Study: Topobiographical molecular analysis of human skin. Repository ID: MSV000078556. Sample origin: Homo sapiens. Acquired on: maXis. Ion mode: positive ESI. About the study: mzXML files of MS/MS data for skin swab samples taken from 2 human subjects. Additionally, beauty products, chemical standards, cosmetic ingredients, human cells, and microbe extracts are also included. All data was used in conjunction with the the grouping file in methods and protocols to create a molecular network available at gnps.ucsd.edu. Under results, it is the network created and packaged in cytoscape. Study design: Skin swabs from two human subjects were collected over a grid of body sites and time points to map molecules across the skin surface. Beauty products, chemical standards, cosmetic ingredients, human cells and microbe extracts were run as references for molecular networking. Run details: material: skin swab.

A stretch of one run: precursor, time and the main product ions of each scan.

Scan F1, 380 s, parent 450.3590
145.1199/100
177.0874/24
433.3461/13
146.1211/8
217.1767/7
105.0302/5
289.2336/5
129.0894/5
241.2055/5
133.0857/5

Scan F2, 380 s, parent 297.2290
169.1205/100
279.2301/47
123.1139/22
177.0889/22
135.1143/19
155.1415/15
151.1098/14
153.1260/14
137.1283/14
257.2442/14

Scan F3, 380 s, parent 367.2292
365.1348/100

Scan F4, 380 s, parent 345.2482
163.0735/100
105.0313/41
164.0779/17
129.0533/16
255.1948/10
201.1092/9
106.0358/5
327.0724/5
111.0405/5

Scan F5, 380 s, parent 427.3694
324.3236/100
325.3288/28
133.0849/8
146.1018/6
191.0838/6
130.1722/6
275.0570/5
373.3100/5
395.2974/5
105.0628/5

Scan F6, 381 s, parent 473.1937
149.0569/100
177.0914/63
105.0326/51
129.0872/46
155.0940/45
349.1591/37
172.1135/36
179.0957/33
209.1136/32
221.1345/30

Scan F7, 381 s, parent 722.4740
365.1325/100
379.1495/97
366.1360/67
705.4701/49
177.1116/38
133.0846/35
199.1231/35
380.1561/35
146.0929/28
209.1034/26

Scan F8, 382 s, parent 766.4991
749.5004/100
750.5135/33
131.0720/29
177.1115/29
117.0897/27
243.1496/27
254.1339/27
247.2076/26
133.0800/25
221.1404/25

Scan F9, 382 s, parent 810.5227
793.5315/100
247.1991/92
365.1260/74
133.0814/70
794.5319/65
729.3988/64
117.0878/58
337.1077/48
116.0489/47
165.0913/44

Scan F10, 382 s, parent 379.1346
317.1337/100
321.1121/70
376.2339/70
215.0298/61
284.1042/57
196.1295/52
226.1523/52
364.3060/50
96.0887/48
135.1132/48

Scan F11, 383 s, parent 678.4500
365.1318/100
337.1013/41
366.1363/25
661.4481/15
662.4490/13
338.1037/9
379.1493/7
177.1086/6
117.0873/5
247.2008/5

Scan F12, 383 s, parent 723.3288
177.0883/100
201.1099/73
401.2132/60
111.0418/50
377.1943/46
577.2971/42
379.1492/39
365.1345/38
378.1943/31
705.4773/31

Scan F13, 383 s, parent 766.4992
749.4979/100
750.5014/71
685.3669/55
168.1056/54
247.2036/53
133.0842/47
221.1366/39
115.0733/33
163.0751/33
265.1634/31

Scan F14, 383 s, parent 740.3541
177.0897/100
377.1935/66
201.1094/65
105.0323/39
577.2930/39
401.2116/33
177.1124/24
133.0834/23
529.2659/20
402.2206/18

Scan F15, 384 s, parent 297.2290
183.1357/100
251.2325/86
233.2220/38
153.1248/37
279.2298/35
257.2484/33
141.1257/27
280.2294/25
261.2188/24
121.1002/21

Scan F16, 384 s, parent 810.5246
247.2078/100
175.1305/68
793.5269/68
117.0914/67
161.1159/62
133.0815/60
102.0624/57
290.7930/52
794.5214/52
127.0786/48

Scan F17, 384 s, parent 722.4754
705.4725/100
379.1480/78
133.0836/42
365.1360/40
706.4775/33
177.0880/30
380.1512/27
577.2916/26
177.1098/23
221.1373/23

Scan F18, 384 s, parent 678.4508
365.1337/100
337.1026/41
366.1344/24
661.4493/24
662.4522/14
367.2408/11
133.0835/9
338.1074/7
379.1504/7
247.2020/7

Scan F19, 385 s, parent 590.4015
573.3974/100
574.3973/39
177.1099/23
221.1373/20
247.2040/18
291.2306/16
133.0834/16
135.0785/15
447.2562/14
265.1593/11

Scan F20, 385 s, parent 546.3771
529.3691/100
530.3726/38
403.2287/24
291.2310/13
133.0848/12
177.1107/11
209.1161/10
404.2365/8
121.0621/8
485.3344/8

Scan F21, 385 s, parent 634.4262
617.4238/100
618.4279/38
337.1002/31
133.0842/18
291.2308/17
177.1097/13
221.1343/12
335.2569/11
619.4282/11
491.2810/8

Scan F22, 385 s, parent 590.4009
573.3978/100
574.4009/20
447.2545/13
133.0817/11
177.1096/9
255.1562/8
247.2027/7
273.2180/7
291.2281/6
575.4020/6

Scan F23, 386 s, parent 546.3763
529.3690/100
530.3771/32
403.2300/25
133.0839/20
177.1100/19
291.2298/18
335.2534/13
531.3775/12
221.1400/9
404.2337/9

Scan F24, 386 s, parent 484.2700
177.0893/100
349.1613/32
178.0919/16
105.0321/16
345.2242/13
163.1301/8
467.2620/7
145.1208/6
123.0428/5
255.1558/5

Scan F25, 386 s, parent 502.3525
485.3452/100
359.2036/87
486.3470/42
133.0846/20
291.2304/16
235.1336/13
177.1125/12
335.2500/12
315.1732/12
360.2085/11

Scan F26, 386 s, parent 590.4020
573.3982/100
574.3997/36
133.0836/17
447.2552/16
291.2312/15
575.4052/13
177.1102/12
335.2568/11
247.2025/6
221.1348/6

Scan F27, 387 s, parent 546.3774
529.3712/100
530.3735/44
403.2297/33
335.2534/15
133.0836/10
404.2326/10
121.0639/9
291.2274/9
177.1094/9
209.1161/8

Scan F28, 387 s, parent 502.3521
485.3448/100
359.2027/66
486.3483/35
360.2109/24
133.0841/17
291.2305/15
121.0622/11
177.1116/11
265.1593/11
271.1549/9

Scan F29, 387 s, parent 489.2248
487.3649/100
487.2285/97
177.1090/94
155.1014/80
486.3430/80
122.0683/71
149.0289/71
198.0134/71
322.1097/71
362.4309/71

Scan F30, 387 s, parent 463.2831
385.2885/100
377.1941/48
364.3087/45
363.3072/42
317.1776/38
454.2759/27
418.0886/25
177.0857/24
353.1888/23
124.9894/22

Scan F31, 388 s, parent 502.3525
485.3454/100
359.2039/66
486.3474/32
291.2291/16
177.1111/15
360.2061/14
133.0833/11
209.1135/10
487.3511/8
271.1512/6

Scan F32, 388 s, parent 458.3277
315.1783/100
441.3187/69
442.3211/15
316.1821/13
133.0844/10
271.1498/7
209.1134/6
121.0648/6
132.0901/6
165.0906/6

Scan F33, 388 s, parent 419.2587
163.0727/100
417.1853/42
105.0317/36
401.2099/25
171.1346/16
164.0739/15
249.1904/14
341.2621/14
354.2228/13
204.7676/12

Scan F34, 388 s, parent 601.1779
365.1328/100
102.0643/60
133.0840/34
233.0748/29
366.1292/28
599.3799/26
232.1290/23
252.0557/22
196.0877/20
146.0921/20

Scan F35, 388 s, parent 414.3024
271.1513/100
272.1554/35
397.2917/27
163.0708/24
291.2235/22
398.2966/14
165.0862/13
177.0907/12
209.1136/10
349.1039/9

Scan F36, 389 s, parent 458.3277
315.1768/100
441.3187/61
316.1843/30
291.2286/17
165.0864/16
209.1143/16
442.3198/13
201.1104/10
335.2542/10
133.0816/8

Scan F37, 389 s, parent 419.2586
163.0726/100
105.0320/93
417.1847/61
401.2078/36
133.0848/31
353.1964/26
337.0988/24
149.0276/23
234.1598/23
112.0509/21

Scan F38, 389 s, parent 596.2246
163.0738/100
149.0574/45
341.0984/37
193.0832/30
105.0318/22
342.1009/13
221.1143/13
164.0780/13
222.1176/8
133.0856/8

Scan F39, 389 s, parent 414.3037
271.1521/100
397.2873/22
165.0868/19
183.1018/12
291.2277/10
177.0885/9
272.1534/9
209.1152/8
398.2965/8
105.0294/7

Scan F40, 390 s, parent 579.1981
149.0568/100
163.0733/45
105.0313/38
193.0818/31
150.0638/25
341.1011/25
164.0767/17
577.4103/16
342.1037/15
572.4020/14

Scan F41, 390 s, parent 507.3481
429.3164/100
424.3605/28
430.3184/24
425.3623/17
133.0869/14
498.8513/11
407.3386/11
504.3751/11
415.2558/10
505.3163/9

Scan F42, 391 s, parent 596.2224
163.0740/100
149.0587/59
341.0988/36
105.0321/34
193.0842/29
415.2522/20
164.0775/19
369.1332/16
399.1419/16
221.1118/13

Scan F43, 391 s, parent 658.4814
133.0830/100
166.0899/82
365.1347/81
641.4803/67
221.1361/52
291.2169/52
313.1683/52
117.0892/46
337.0994/46
177.1098/45

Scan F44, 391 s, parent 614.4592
597.4526/100
612.4678/80
337.1010/73
133.0829/70
599.4589/67
177.1112/61
415.2478/57
598.4576/57
377.2021/37
327.2029/36

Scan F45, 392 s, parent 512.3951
327.1996/100
177.1070/20
221.1368/18
239.1469/17
495.3878/17
133.0830/14
178.1198/14
406.2464/14
509.3200/13
328.2007/12

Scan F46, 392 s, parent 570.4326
553.4310/100
371.2277/35
243.1601/27
261.1703/22
212.1416/21
568.4398/21
551.4172/20
168.1099/19
212.0982/19
327.2030/19

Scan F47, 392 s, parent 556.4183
371.2278/100
473.3358/39
474.3375/37
372.2234/33
133.0834/30
124.0760/22
105.0324/16
177.1117/16
458.7805/16
549.8889/14

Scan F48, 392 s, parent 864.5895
177.1095/100
175.1323/81
133.0857/75
199.1201/67
117.0890/53
291.2203/51
346.1866/47
353.2225/47
329.6863/42
427.7664/41

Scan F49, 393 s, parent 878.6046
309.1860/100
298.1690/88
316.6948/82
317.1868/78
494.9241/78
558.2852/78
559.7612/72
195.1451/70
498.3268/70
592.3879/68

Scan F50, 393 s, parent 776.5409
759.5428/100
133.0852/93
177.1101/88
117.0903/69
124.0798/64
760.5571/64
175.1281/52
773.5571/45
309.1878/41
233.1702/37

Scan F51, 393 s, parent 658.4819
641.4805/100
133.0846/98
117.0897/70
642.4919/46
177.1091/41
175.1328/39
221.1362/39
265.1640/34
102.0659/34
108.0860/32

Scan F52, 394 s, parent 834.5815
133.0845/100
108.0875/92
155.0935/90
830.5293/78
309.1917/72
175.1330/70
177.1091/70
115.0725/67
176.1009/65
817.5759/62

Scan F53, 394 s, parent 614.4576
597.4536/100
337.1066/33
133.0844/32
221.1385/25
117.0903/24
598.4598/22
415.2504/18
102.0644/17
287.2574/16
416.2572/14

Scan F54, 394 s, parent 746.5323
729.5350/100
133.0848/66
177.1106/49
199.1216/37
730.5398/35
102.0643/35
265.1644/28
441.2721/28
166.1205/26
113.0591/25

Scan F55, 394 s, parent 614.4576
597.4514/100
598.4571/67
133.0845/36
177.1115/25
337.1007/23
309.1930/20
207.0527/16
394.7202/14
271.2681/13
537.3272/13

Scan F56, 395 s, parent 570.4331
553.4296/100
554.4335/38
371.2255/32
177.1114/26
221.1373/21
133.0842/20
199.1227/14
555.4421/14
265.1650/12
372.2265/12

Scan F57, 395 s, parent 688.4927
177.1095/100
671.4902/75
672.4955/59
133.0842/46
221.1365/41
685.5062/27
301.2702/25
117.0877/25
175.1279/23
102.0641/22

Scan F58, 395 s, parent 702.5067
365.1342/100
685.5079/73
133.0828/53
177.1102/40
163.0723/27
117.0902/26
221.1370/23
243.1510/23
343.1474/20
137.1032/19

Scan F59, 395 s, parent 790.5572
773.5596/100
177.1095/75
133.0847/61
199.1216/52
774.5593/52
221.1371/50
265.1601/37
210.1136/36
337.1021/32
309.1857/27

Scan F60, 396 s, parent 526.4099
509.4007/100
510.4041/34
133.0845/32
177.1094/24
327.1996/24
221.1353/16
511.4139/14
524.4174/11
353.2169/10
328.1996/8

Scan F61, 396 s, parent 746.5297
729.5352/100
133.0844/85
221.1341/59
265.1608/53
199.1186/42
190.1162/41
177.1096/34
188.0989/31
146.0921/30
730.5392/29

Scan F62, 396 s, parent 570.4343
553.4285/100
554.4350/44
371.2230/41
221.1341/29
177.1095/25
133.0834/21
372.2188/19
568.4476/19
481.3031/15
509.9866/15

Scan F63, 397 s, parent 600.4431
583.4399/100
584.4409/37
133.0836/28
257.2437/24
301.2712/19
177.1102/18
415.2541/14
221.1369/13
265.1619/12
117.0887/9

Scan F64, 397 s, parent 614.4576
597.4575/100
598.4591/38
177.1104/24
221.1384/19
133.0844/19
415.2560/15
337.1001/12
271.2588/9
173.1511/9
113.1289/8

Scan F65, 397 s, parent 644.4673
627.4679/100
133.0843/97
628.4617/77
365.1321/72
257.2454/66
561.3909/60
562.3986/59
637.9431/40
102.0670/38
301.2735/33

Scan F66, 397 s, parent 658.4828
641.4841/100
561.3948/86
642.4830/52
562.3980/42
133.0848/42
309.1928/33
108.0843/32
459.2784/32
124.0767/31
365.1311/25

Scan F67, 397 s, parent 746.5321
729.5335/100
177.1086/70
133.0843/69
117.0874/48
221.1360/31
265.1599/28
102.0642/27
309.1878/26
730.5371/23
233.1740/21

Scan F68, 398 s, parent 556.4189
539.4130/100
540.4168/31
371.2247/27
257.2451/23
133.0840/22
177.1106/17
301.2707/14
221.1354/13
541.4153/9
213.2170/7

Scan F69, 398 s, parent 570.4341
553.4274/100
554.4324/45
371.2242/25
177.1090/21
133.0847/19
315.2894/18
221.1360/14
568.2770/11
271.2593/7
183.2148/6

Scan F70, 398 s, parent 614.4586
597.4551/100
598.4545/38
415.2521/34
221.1372/28
133.0840/22
177.1121/20
315.2849/18
599.4794/18
612.4395/16
271.2581/13

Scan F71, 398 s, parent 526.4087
509.4017/100
510.4057/32
327.1977/26
133.0853/17
315.2863/12
177.1119/10
221.1367/10
271.2590/10
328.2048/9
511.4102/7

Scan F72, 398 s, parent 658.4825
641.4809/100
133.0844/58
177.1114/46
642.4810/28
459.2755/28
117.0886/24
221.1368/19
561.3940/17
124.0784/15
115.0742/14

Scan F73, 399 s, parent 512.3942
495.3864/100
133.0833/37
496.3889/25
177.1115/24
327.1985/24
257.2462/16
301.2710/9
221.1369/8
265.1657/7
451.3621/7

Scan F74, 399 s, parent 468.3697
451.3605/100
283.1736/28
452.3633/22
177.1110/22
133.0845/19
257.2463/14
221.1372/9
362.2203/6
301.2703/6
284.1737/5

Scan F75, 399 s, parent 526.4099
509.4011/100
327.1990/41
510.4045/26
133.0842/20
177.1082/10
221.1352/6
315.2884/6
465.3789/5
271.2583/5
309.1882/4

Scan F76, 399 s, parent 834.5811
817.5826/100
133.0838/85
177.1092/54
221.1420/54
737.5095/46
309.1848/36
818.5856/34
190.1202/33
124.0826/30
175.1328/27

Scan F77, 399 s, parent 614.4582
597.4556/100
598.4557/44
133.0841/33
177.1092/25
415.2486/23
599.4609/23
271.2624/14
337.1029/13
102.0672/13
221.1422/13

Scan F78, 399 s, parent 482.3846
465.3763/100
283.1725/46
466.3777/26
133.0840/19
177.1094/13
467.3875/6
377.3309/5
271.2587/5
243.2273/4
163.0750/4

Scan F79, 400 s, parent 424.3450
407.3338/100
239.1449/35
408.3379/31
133.0841/21
177.1112/16
257.2447/12
301.2704/9
213.2161/7
221.1354/6
240.1499/5

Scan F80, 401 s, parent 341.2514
163.0733/100
205.1184/86
161.0947/79
105.0319/40
162.0965/22
146.0694/17
323.2195/14
164.0762/12
206.1223/9
105.0673/8

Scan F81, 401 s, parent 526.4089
509.4035/100
327.1985/51
510.4055/44
177.1095/21
133.0836/18
328.2046/11
511.4125/11
315.2856/11
265.1615/10
271.2649/9

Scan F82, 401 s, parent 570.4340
553.4268/100
554.4322/40
371.2255/35
177.1092/25
133.0835/16
113.1306/11
309.1918/10
221.1386/10
315.2903/8
555.4317/8

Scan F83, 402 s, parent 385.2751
227.1068/100
383.2616/92
382.2621/58
277.1777/56
233.0719/50
333.1898/48
139.1079/46
367.2841/44
146.0873/42
146.1257/42

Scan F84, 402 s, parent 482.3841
465.3769/100
283.1728/78
466.3803/27
133.0834/21
284.1738/17
177.1104/15
467.3780/8
183.2088/8
221.1352/7
271.2630/7

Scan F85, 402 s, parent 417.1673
275.0776/100
177.0889/81
257.0681/53
105.0320/44
201.1070/35
379.1017/34
385.1120/32
259.0807/20
273.1618/18
129.0214/16

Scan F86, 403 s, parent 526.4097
509.4030/100
327.1988/65
510.4028/37
133.0838/20
177.1093/18
221.1374/15
328.2039/11
315.2856/10
265.1578/10
271.2610/8

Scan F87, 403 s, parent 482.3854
465.3750/100
283.1735/58
133.0834/32
466.3814/25
177.1105/16
284.1744/11
183.2089/7
221.1388/6
271.2622/6
315.2892/6

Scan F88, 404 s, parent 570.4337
553.4297/100
371.2251/40
554.4329/27
177.1096/12
133.0837/10
372.2296/9
271.2606/8
555.4325/6
315.2833/6
309.1884/5

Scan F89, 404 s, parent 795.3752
177.0891/100
273.1682/80
377.1930/61
201.1122/56
577.2997/50
473.2693/47
401.2117/45
117.0889/43
601.3188/41
791.5948/40

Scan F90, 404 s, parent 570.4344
553.4289/100
371.2244/49
554.4326/39
133.0841/19
177.1098/17
315.2878/8
265.1622/8
372.2286/8
221.1366/7
555.4335/6

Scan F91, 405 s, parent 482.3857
465.3762/100
283.1726/82
466.3786/26
177.1091/17
284.1759/15
133.0846/14
221.1366/9
467.3783/6
271.2621/5
315.2839/4

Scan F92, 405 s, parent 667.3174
365.1326/100
325.1945/76
664.4656/70
663.4634/48
665.4720/44
177.1089/27
366.1362/25
265.1647/24
326.1970/22
175.1292/22

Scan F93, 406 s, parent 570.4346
553.4290/100
371.2257/31
554.4319/26
271.2606/16
177.1095/13
133.0840/9
221.1372/8
315.2879/5
372.2302/5
555.4327/5

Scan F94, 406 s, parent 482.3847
465.3758/100
283.1731/90
466.3795/23
133.0841/20
177.1093/16
284.1764/7
183.2068/7
467.3839/6
221.1368/6
271.2608/6

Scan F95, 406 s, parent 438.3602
239.1468/100
421.3494/80
133.0833/25
422.3540/19
240.1496/18
177.1082/11
315.2871/8
423.3590/7
151.0960/5
221.1377/5

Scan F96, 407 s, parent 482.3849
465.3763/100
283.1729/62
466.3806/23
133.0838/20
177.1100/13
284.1772/9
467.3827/8
183.2067/6
271.2607/5

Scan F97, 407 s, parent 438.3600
421.3507/100
239.1470/96
422.3539/23
133.0844/20
177.1091/10
240.1507/7
227.2324/6
151.0933/5
423.3559/5
195.1198/5

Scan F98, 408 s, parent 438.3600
421.3496/100
239.1472/92
422.3529/32
133.0839/17
177.1094/13
240.1511/9
315.2870/6
151.0942/6

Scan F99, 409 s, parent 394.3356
195.1206/100
377.3241/80
378.3269/18
133.0832/18
177.1107/10
196.1230/10
151.0921/5
379.3270/5
107.0686/4

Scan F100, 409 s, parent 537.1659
105.0684/100
437.2722/86
382.2362/65
155.1807/55
415.6775/53
237.1705/51
133.0809/49
188.1027/49
107.0838/47
401.0817/47

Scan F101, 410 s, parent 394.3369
195.1205/100
377.3243/58
378.3269/24
133.0830/19
177.1091/16
379.3317/8
196.1234/8
134.0869/7
183.2083/5

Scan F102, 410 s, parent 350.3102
151.0947/100
333.2978/32
133.0844/22
152.0970/19
334.2938/14
338.2391/9
348.1725/9
153.1049/8
127.1445/7
270.0975/7

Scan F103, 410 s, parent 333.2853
149.0580/100
105.0308/23
151.0950/23
133.0829/11
150.0606/9
79.0803/6
106.0361/6
135.1156/6
248.8969/6
331.2260/6

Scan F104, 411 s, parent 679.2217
365.1333/100
337.1034/54
366.1357/32
177.1100/15
677.4880/15
133.0830/11
338.1040/11
155.0981/10
221.1352/8
146.0923/8

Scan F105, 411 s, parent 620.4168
617.4816/100
191.7826/78
146.0893/75
133.0831/61
337.1125/49
325.1700/48
204.1452/46
168.1091/45
460.0021/45
276.1529/43

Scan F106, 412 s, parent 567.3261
553.4299/100
371.2246/44
177.1109/18
554.4344/14
315.2847/9
133.0841/9
372.2302/8
221.1364/6
265.1621/6
509.3981/6

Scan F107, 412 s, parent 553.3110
371.2253/100
177.1097/80
133.0847/33
315.2841/26
146.0919/18
327.2023/17
183.2083/17
221.1371/14
372.2302/12
465.3700/12

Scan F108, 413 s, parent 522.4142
145.1197/100
509.4016/69
327.1976/46
289.2339/13
133.0849/11
177.1102/11
217.1761/8
146.1224/7
227.2298/7
221.1383/7

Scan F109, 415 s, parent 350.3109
151.0946/100
333.2964/21
133.0846/13
334.3025/12
107.0706/12
113.1305/10
152.0989/10
271.2602/9
272.2615/9
89.0544/7

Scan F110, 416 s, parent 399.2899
177.0886/100
105.0318/27
178.0921/12
197.1237/9
123.0429/9
281.1209/6
226.2541/6
143.0088/5
147.1177/5
117.0878/5

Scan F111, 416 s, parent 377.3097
195.1203/100
151.0940/29
133.0845/25
196.1239/18
177.1082/12
207.9836/12
281.2409/10
185.0395/9
178.1225/8
183.2108/8

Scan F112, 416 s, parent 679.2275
365.1332/100
337.1011/55
366.1364/31
177.1092/16
133.0840/12
338.1065/12
677.4798/12
117.0892/10
124.0792/10
155.0951/9

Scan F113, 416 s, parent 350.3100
151.0947/100
333.2962/32
133.0850/21
152.0986/8
134.0921/6
111.1186/5
348.1205/5
183.1432/5
107.0685/5
217.0696/4

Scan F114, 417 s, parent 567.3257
553.4259/100
177.1110/56
371.2244/36
133.0824/27
221.1374/26
199.1229/23
124.0776/20
155.0940/18
554.4387/16
365.1310/13

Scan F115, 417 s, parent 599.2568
177.1093/100
124.0793/86
221.1347/71
133.0827/67
365.1360/63
102.0644/58
144.0735/55
155.0940/49
415.2501/43
597.4470/41

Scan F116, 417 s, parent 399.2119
177.0876/100
105.0307/28
106.0378/22
134.0891/17
191.1333/13
149.0581/12
107.0694/11
136.0879/11
188.0073/11
396.2715/11

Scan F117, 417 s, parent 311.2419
233.2301/100
309.1285/85
118.8629/71
105.0323/66
189.0473/63
277.0919/56
217.1780/54
299.0589/54
111.0837/51
204.0032/51

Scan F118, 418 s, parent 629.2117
133.0840/100
221.1351/88
177.1107/83
117.0889/72
261.1042/71
155.0953/60
188.1013/60
146.0922/56
199.1260/56
124.0808/48
